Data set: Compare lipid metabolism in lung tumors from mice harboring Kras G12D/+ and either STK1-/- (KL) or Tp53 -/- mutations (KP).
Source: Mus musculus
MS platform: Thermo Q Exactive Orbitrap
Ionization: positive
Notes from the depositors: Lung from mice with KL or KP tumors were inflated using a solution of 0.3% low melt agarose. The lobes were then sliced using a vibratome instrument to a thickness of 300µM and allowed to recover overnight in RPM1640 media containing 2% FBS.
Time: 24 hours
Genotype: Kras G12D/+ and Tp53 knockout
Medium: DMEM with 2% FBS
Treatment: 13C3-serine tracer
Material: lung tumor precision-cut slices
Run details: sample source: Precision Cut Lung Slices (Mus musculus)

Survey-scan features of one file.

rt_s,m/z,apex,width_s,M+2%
751,714.544,2.2e6,6,-
751,903.036,1.4e6,7,-
751,730.564,1.1e6,6,-
751,1420.073,1.1e6,5,-
751,1561.197,7.7e5,7,-
751,680.549,7.5e5,5,-
751,1543.149,6.9e5,4,-
751,806.650,6.7e5,3,-
751,674.511,5.6e5,9,-
751,547.472,4.1e6,7,-
751,1497.198,1.9e6,6,-
751,1565.225,1.1e6,3,74
752,1489.138,3.2e6,12,-
752,1445.115,7.7e5,6,-
752,754.537,6.9e5,6,-
752,841.651,6.4e5,3,-
752,698.509,6.3e5,2,-
752,653.550,5.8e5,5,-
753,678.544,5.2e6,5,-
753,656.524,4.7e6,6,-
753,537.535,3.9e6,6,-
753,1554.187,3.1e6,6,-
753,1494.183,1.9e6,5,-
753,771.636,1.8e6,7,-
753,782.640,1.5e6,6,-
753,1493.172,1.2e6,7,-
753,887.684,6.7e5,3,-
753,789.546,5.6e5,8,-
753,829.677,5.4e6,6,24
753,820.619,4.4e6,10,-
753,1499.213,3.3e6,4,28
753,970.718,1.6e6,6,-
753,1590.230,6.6e5,4,-
753,596.565,5.6e5,4,-
754,778.625,2.9e6,6,-
754,826.676,1.7e6,6,-
754,767.686,1.4e6,9,-
754,818.588,1.0e6,6,-
754,861.668,7.1e5,8,-
754,858.597,6.7e5,4,-
754,822.627,6.5e5,5,-
754,684.202,5.9e6,4,43
754,764.559,2.6e6,7,-
754,758.605,2.1e6,6,-
754,1512.137,1.4e6,10,-
754,577.519,7.0e5,8,-
754,1538.193,6.0e5,6,-
754,1549.231,5.9e5,4,-
755,730.540,6.2e6,6,-
755,1481.170,3.1e6,19,-
755,1462.159,3.0e6,5,-
755,840.574,1.0e6,8,-
755,1489.179,9.9e5,5,-
755,972.725,6.0e5,5,-
755,1464.173,5.0e6,6,57
755,1422.124,4.2e6,5,30
755,1470.087,3.4e6,6,-
755,778.575,2.7e6,6,-
755,1420.111,2.6e6,5,-
755,1446.086,2.1e6,6,53
755,1446.129,1.8e6,4,-
755,1496.102,1.5e6,6,85
755,828.641,1.2e6,5,-
755,1580.200,1.1e6,4,-
755,764.676,9.3e5,9,-
755,1439.120,9.0e5,6,-
755,598.540,7.9e5,16,-
755,1524.219,7.1e5,4,-
755,1430.090,6.2e5,6,-
756,561.524,4.4e6,5,-
756,1436.102,1.7e6,5,-
756,1426.063,1.1e6,5,79
756,768.688,1.0e6,9,-
756,1470.129,9.0e5,13,-
756,1472.142,8.7e5,5,-
756,554.513,8.6e5,16,-
756,1378.063,6.1e5,5,-
756,684.532,5.8e5,4,-
756,1490.187,1.7e6,5,-
756,862.785,1.6e6,10,-
756,1496.146,9.0e5,8,-
756,1520.105,8.3e5,18,-
756,661.613,8.0e5,7,-
757,797.652,5.0e6,6,16
757,865.795,2.4e6,12,-
757,1467.191,1.7e6,7,-
757,615.498,1.5e6,10,-
757,887.635,1.1e6,7,-
757,925.804,9.3e5,20,-
757,540.503,5.2e6,5,-
757,1454.095,4.7e6,4,56
757,575.540,3.7e6,5,-
757,747.636,2.2e6,3,31
757,1313.867,7.6e5,4,-
757,694.598,6.4e5,4,-
757,868.606,5.6e5,13,-
758,1448.140,1.7e6,5,49
758,738.624,1.4e6,5,-
758,1491.191,1.1e6,7,-
758,597.487,7.8e5,11,-
758,808.620,5.9e5,9,-
758,934.822,5.9e5,18,-
758,1533.201,2.5e6,11,-
758,1472.100,2.4e6,7,-
758,574.491,2.0e6,6,-
758,1492.202,1.7e6,5,-
758,846.636,1.0e6,5,-
758,1540.206,8.6e5,11,-
758,1497.147,7.7e5,5,-
758,1175.814,6.8e5,6,-
759,756.634,5.4e6,5,19
759,863.635,4.0e6,15,-
759,607.391,1.6e6,5,-
759,689.513,1.6e6,5,-
759,563.540,1.3e6,6,-
759,1408.104,9.5e5,6,-
759,891.819,8.7e5,19,-
759,1468.194,8.6e5,5,-
759,592.501,8.1e5,4,-
759,690.579,5.5e5,4,-
759,848.616,2.6e6,6,-
759,1478.095,2.6e6,5,77
759,1624.224,1.1e6,5,-
759,912.647,7.0e5,7,-
760,703.573,1.6e6,10,-
760,835.668,1.2e6,8,-
760,1544.106,9.3e5,11,-
760,750.618,7.7e5,6,-
760,1606.215,7.7e5,9,-
760,1326.904,7.7e5,3,-
760,1542.219,7.6e5,7,-
760,1342.927,5.4e6,4,44
760,573.487,5.1e6,6,-
760,902.807,4.0e6,20,-
760,798.540,2.9e6,5,-
760,905.817,2.7e6,23,-
760,685.435,2.2e6,4,-
760,1108.772,1.9e6,4,35
760,864.638,1.7e6,7,-
760,1546.119,1.5e6,4,56
760,1552.111,1.4e6,5,69
760,781.619,1.4e6,3,-
760,1499.165,1.3e6,10,-
760,591.498,1.2e6,11,-
760,629.550,1.0e6,6,-
760,1588.166,9.7e5,5,77
760,1510.121,9.1e5,7,-
760,1458.118,8.6e5,5,-
760,845.608,8.2e5,36,-
760,1608.228,7.6e5,5,-
760,814.558,7.4e5,10,-
760,1542.961,7.2e5,5,-
760,1524.130,6.4e5,4,-
761,551.503,1.3e6,15,-
761,723.511,1.2e6,5,-
761,830.789,1.1e6,16,-
761,1475.119,1.0e6,4,-
761,957.809,9.9e5,13,-
761,1325.866,9.4e5,7,-
761,1625.228,9.4e5,5,-
761,524.540,9.4e5,4,-
761,722.501,8.8e5,5,-
761,1340.885,8.0e5,6,-
761,551.550,5.8e5,5,-
761,1228.996,1.1e6,3,-
761,1564.165,9.1e5,14,-
761,937.753,6.5e5,7,-
762,1508.198,3.5e6,6,39
762,1529.114,1.9e6,8,-
762,1465.139,1.4e6,5,-
762,647.503,1.3e6,5,-
762,624.236,8.4e5,4,-
762,1538.152,3.6e6,5,-
762,1574.210,3.4e6,6,-
762,665.513,2.9e6,6,-
762,1581.204,1.0e6,13,-
762,1607.218,6.3e5,9,-
763,1548.192,1.9e6,6,-
763,1134.787,1.8e6,8,30
763,844.605,1.5e6,37,-
763,1522.233,7.5e5,4,-
763,687.495,6.9e5,6,-
763,642.582,5.8e5,6,-
763,1565.170,1.0e6,13,-
763,1521.108,9.7e5,13,-
763,577.519,6.6e5,21,-
763,1536.133,6.2e5,9,-
763,965.784,5.7e5,3,-
764,1556.199,4.7e6,6,-
764,1496.162,4.0e6,6,40
764,1482.180,2.5e6,8,37
764,1528.111,1.9e6,9,-
764,1582.214,1.4e6,12,-
764,1466.146,1.3e6,8,-
764,579.534,7.2e5,5,-
765,1504.110,5.6e6,5,58
765,1530.121,2.1e6,6,-
765,800.556,1.7e6,7,-
765,816.587,1.2e6,6,-
765,1471.132,9.3e5,16,-
